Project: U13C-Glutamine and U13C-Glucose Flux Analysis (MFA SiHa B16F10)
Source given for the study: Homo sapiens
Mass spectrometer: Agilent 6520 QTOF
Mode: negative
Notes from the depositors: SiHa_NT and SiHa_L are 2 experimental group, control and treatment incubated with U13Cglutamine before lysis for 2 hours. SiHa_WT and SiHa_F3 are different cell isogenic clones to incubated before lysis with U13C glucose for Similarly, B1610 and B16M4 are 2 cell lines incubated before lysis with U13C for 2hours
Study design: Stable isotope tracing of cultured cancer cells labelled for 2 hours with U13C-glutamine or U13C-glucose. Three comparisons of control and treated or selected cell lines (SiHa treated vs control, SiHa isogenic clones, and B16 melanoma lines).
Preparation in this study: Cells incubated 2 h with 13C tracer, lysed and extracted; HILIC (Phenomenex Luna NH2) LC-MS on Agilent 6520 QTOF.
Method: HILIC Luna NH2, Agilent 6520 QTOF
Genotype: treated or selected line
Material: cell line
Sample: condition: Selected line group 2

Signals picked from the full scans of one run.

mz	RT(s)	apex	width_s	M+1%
400.054	596	8.9e3	22	27
226.089	596	3.3e3	20	22
88.041	596	3.2e3	20	-
438.165	597	8.9e3	22	-
321.081	597	6.7e3	20	-
445.199	597	4.2e3	17	-
218.103	598	2.3e5	20	10
437.211	598	1.0e4	13	-
146.081	599	1.2e4	20	9
452.176	599	4.3e3	22	38
256.077	600	4.4e3	21	-
128.035	607	1.9e4	17	-
372.107	607	4.0e3	15	27
391.288	607	3.4e3	144	-
154.062	610	5.5e4	41	9
152.995	610	1.7e4	17	6
287.142	610	3.6e3	18	42
156.005	611	3.9e3	18	-
285.099	615	3.4e3	104	-
217.060	616	3.5e3	22	-
214.048	619	2.4e4	31	-
176.044	620	6.2e3	94	-
185.021	623	6.6e3	19	7
74.025	625	3.5e3	18	-
116.035	625	3.2e3	18	-
146.045	627	2.7e4	19	10
148.052	627	1.1e4	21	12
195.042	628	3.7e3	37	-
207.069	632	1.2e4	244	-
216.018	642	1.5e4	19	-
211.002	642	4.7e3	9	-
273.629	645	8.2e3	19	-
214.044	646	3.4e3	8	-
273.127	648	2.4e4	21	-
274.126	648	3.7e3	21	25
216.098	657	3.0e4	18	12
135.030	659	6.2e3	27	-
405.156	681	3.5e3	158	-
276.942	696	4.6e3	119	-
181.009	700	3.9e3	95	-
